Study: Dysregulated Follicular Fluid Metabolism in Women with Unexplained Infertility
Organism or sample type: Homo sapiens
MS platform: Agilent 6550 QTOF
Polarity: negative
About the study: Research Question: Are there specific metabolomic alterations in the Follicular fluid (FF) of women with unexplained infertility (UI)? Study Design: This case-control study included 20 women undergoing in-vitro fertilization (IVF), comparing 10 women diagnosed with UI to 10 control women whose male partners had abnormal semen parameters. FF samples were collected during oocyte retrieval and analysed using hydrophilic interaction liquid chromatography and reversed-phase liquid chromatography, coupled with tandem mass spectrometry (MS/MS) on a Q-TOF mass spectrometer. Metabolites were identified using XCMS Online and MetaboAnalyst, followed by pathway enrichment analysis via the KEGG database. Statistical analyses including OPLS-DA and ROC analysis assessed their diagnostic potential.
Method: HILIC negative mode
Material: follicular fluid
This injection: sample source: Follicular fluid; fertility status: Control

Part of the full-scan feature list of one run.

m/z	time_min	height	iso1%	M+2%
671.2565	0.99	3.2e5	31	32
653.4766	0.99	1.0e4	-	-
629.4754	0.99	9.5e3	37	33
655.4879	0.99	8.3e3	-	-
729.5065	0.99	8.1e3	-	-
627.4629	0.99	6.7e3	37	-
651.4624	0.99	5.3e3	-	-
731.5151	0.99	5.2e3	-	-
834.6944	0.99	3.4e3	-	-
677.4755	0.99	2.9e3	-	-
410.2136	1.04	2.7e5	19	29
747.5139	1.04	4.2e4	38	-
223.0215	1.04	3.7e3	-	-
836.7021	1.04	2.7e3	-	-
946.8122	1.04	2.7e3	-	-
643.2320	1.10	1.2e6	35	37
420.2409	1.10	2.2e4	-	-
229.9907	1.18	3.4e4	-	-
483.2769	1.18	3.1e4	-	-
792.5198	1.23	3.4e5	43	69
820.5471	1.23	2.2e5	40	36
802.5458	1.23	2.1e5	43	-
830.5740	1.23	1.2e5	42	19
804.5575	1.23	8.7e4	33	13
742.5258	1.23	3.8e4	39	-
357.2714	1.23	2.4e4	-	-
331.2562	1.23	2.3e4	-	-
768.5287	1.23	1.9e4	37	-
770.5498	1.23	1.8e4	44	19
744.5383	1.23	1.4e4	-	-
778.5384	1.23	1.1e4	42	-
320.9966	1.23	6.6e3	-	-
776.5254	1.23	6.0e3	46	-
808.5419	1.23	2.5e3	46	-
279.2264	1.31	6.3e4	19	-
281.2415	1.31	5.9e4	17	-
255.2263	1.31	2.3e4	18	-
441.3849	1.31	1.9e4	-	-
303.2254	1.31	1.9e4	-	-
327.2236	1.31	1.7e4	-	-
376.2104	1.31	1.6e4	-	-
179.0523	1.31	1.5e4	-	-
283.2563	1.31	1.2e4	-	-
611.5125	1.31	1.1e4	-	-
479.3478	1.31	9.7e3	-	-
439.3693	1.31	9.6e3	-	-
329.2395	1.31	8.9e3	-	-
647.4857	1.31	6.4e3	-	-
734.5190	1.31	5.1e3	-	-
451.3162	1.31	5.0e3	-	-
609.4959	1.31	4.8e3	-	-
473.2729	1.36	3.3e4	31	-
487.2952	1.36	2.5e4	25	-
352.0482	1.36	8.2e3	-	-
421.2166	1.36	6.3e3	-	-
297.2359	1.36	5.8e3	-	-
876.4802	1.36	5.7e3	42	-
902.5000	1.36	4.7e3	43	73
874.4735	1.36	4.5e3	52	-
881.5086	1.36	2.2e3	-	-
898.4747	1.36	1.9e3	-	-
309.1666	1.46	1.3e4	-	-
353.1921	1.46	7.0e3	-	-
295.2193	1.46	1.8e3	-	-
862.6348	1.46	1.7e3	-	-
265.1413	1.53	6.5e4	-	-
293.1715	1.53	2.3e4	-	-
846.6199	1.53	1.8e4	-	-
741.2603	1.53	1.4e4	36	-
843.5972	1.53	5.5e3	-	-
774.5298	1.53	5.0e3	-	-
707.2883	1.53	2.8e3	-	-
772.5151	1.53	2.6e3	-	-
855.6433	1.53	2.6e3	-	-
313.2302	1.53	2.5e3	-	-
441.2438	1.53	1.9e3	-	-
333.1068	1.53	1.9e3	-	-
397.2643	1.61	4.8e3	-	-
439.2399	1.61	1.9e3	-	-
533.2142	1.68	1.8e5	23	-
569.1897	1.68	4.6e4	-	-
339.1918	1.68	2.0e4	-	-
213.0158	1.68	3.3e3	-	-
349.1022	1.68	2.0e3	-	-
489.2913	1.76	4.6e3	-	-
807.5843	1.76	2.8e3	-	-
325.1764	1.82	2.8e4	21	-
746.5010	1.82	6.3e3	-	-
824.6160	1.82	3.9e3	36	-
905.5753	1.82	2.9e3	53	86
769.6062	1.82	2.5e3	63	-
236.0987	1.82	2.4e3	-	-
829.6276	1.82	2.2e3	-	-
753.5384	1.82	1.9e3	-	-
187.0020	1.90	1.5e5	7	5
847.6258	1.90	5.9e4	44	47
765.5500	1.90	2.9e4	-	-
311.1611	1.90	2.4e4	-	-
819.5990	1.90	2.1e4	-	-
793.5812	1.90	1.6e4	-	-
107.0465	1.90	1.6e4	-	-
767.5384	1.90	1.4e4	-	-
822.6125	1.90	1.4e4	-	-
763.5334	1.90	1.2e4	-	-
395.1809	1.90	1.2e4	25	-
833.6092	1.90	6.5e3	56	-
797.4819	1.90	6.3e3	46	28
791.5545	1.90	6.2e3	-	-
797.6375	1.90	4.6e3	48	-
749.5218	1.90	4.5e3	-	-
134.8904	1.90	3.4e3	-	-
771.6222	1.90	2.9e3	45	-
375.2801	1.90	2.5e3	-	-
811.4544	1.90	2.2e3	58	73
209.1489	1.90	2.1e3	-	-
737.5241	1.95	1.8e5	38	36
283.0183	1.95	4.8e4	16	-
347.2510	1.95	4.4e4	20	6
687.5315	1.95	2.9e4	42	12
229.0477	1.95	2.4e4	-	-
735.5078	1.95	2.1e4	49	-
367.1501	1.95	2.0e4	23	-
239.0286	1.95	1.6e4	16	-
393.2685	1.95	1.4e4	26	-
321.2345	1.95	1.2e4	20	-
750.5285	1.95	1.2e4	67	-
551.4561	1.95	1.0e4	32	-
172.9866	1.95	9.7e3	-	-
297.1456	1.95	9.2e3	19	-
722.4987	1.95	7.7e3	-	-
835.6233	1.95	7.6e3	51	41
764.5239	1.95	7.5e3	-	-
365.2377	1.95	7.4e3	25	-
723.5047	1.95	7.4e3	53	35
383.2271	1.95	6.1e3	-	-
325.2663	1.95	4.7e3	-	-
715.5590	1.95	4.6e3	41	-
685.5145	1.95	4.4e3	49	-
857.6552	1.95	4.1e3	57	-
775.5620	1.95	3.3e3	-	-
137.0292	1.95	3.0e3	-	-
726.5241	1.95	2.6e3	-	-
713.5391	1.95	2.5e3	-	-
749.5608	1.95	2.4e3	-	-
385.2244	1.95	2.0e3	-	-
743.5910	1.95	1.9e3	51	-
572.4864	1.95	1.8e3	-	-
557.4468	2.03	4.4e4	33	-
747.5473	2.03	1.5e4	-	-
323.2508	2.03	1.5e4	23	-
369.1642	2.03	9.7e3	22	-
709.4906	2.03	8.2e3	38	39
299.2516	2.03	7.8e3	-	-
762.4951	2.03	4.8e3	-	-
421.2172	2.03	3.0e3	-	-
831.6404	2.03	2.7e3	-	-
698.4968	2.03	1.8e3	-	-
559.4608	2.09	2.5e4	33	-
297.2361	2.09	8.9e3	-	-
495.3941	2.09	7.4e3	33	-
561.4749	2.09	6.8e3	33	19
600.3774	2.09	5.1e3	38	35
202.9954	2.09	2.9e3	-	-
714.4922	2.09	2.5e3	-	-
659.4988	2.09	2.5e3	41	-
900.4802	2.09	1.8e3	-	-
844.5480	2.17	1.3e5	46	54
842.5269	2.17	4.0e4	45	-
840.5174	2.17	3.6e4	46	-
766.5302	2.17	2.9e4	-	-
854.5716	2.17	1.8e4	49	-
868.5451	2.17	1.4e4	54	-
870.5546	2.17	1.3e4	49	-
856.5838	2.17	9.1e3	49	-
800.5205	2.17	8.2e3	-	-
872.5676	2.17	7.0e3	57	-
838.5726	2.17	2.2e3	-	-
812.5598	2.17	2.0e3	-	-
816.5189	2.23	1.7e5	43	81
820.5471	2.23	1.5e5	41	-
361.1426	2.23	8.7e4	16	3
595.4821	2.23	3.9e4	35	-
830.5703	2.23	2.9e4	42	-
826.5443	2.23	2.6e4	44	-
828.5556	2.23	2.4e4	44	-
265.1410	2.23	2.0e4	19	-
397.1184	2.23	1.2e4	-	-
431.3071	2.23	9.7e3	-	-
549.4406	2.23	8.7e3	39	-
503.3994	2.23	7.0e3	30	-
529.4144	2.23	4.2e3	-	-
399.1159	2.23	3.9e3	-	-
776.5342	2.23	3.7e3	-	-
531.4286	2.23	3.7e3	-	-
397.1990	2.23	3.0e3	-	-
533.4455	2.23	2.1e3	-	-
814.5018	2.23	1.9e3	69	-
792.5198	2.31	2.3e5	-	-
794.5277	2.31	1.5e5	-	-
802.5438	2.31	4.7e4	42	-
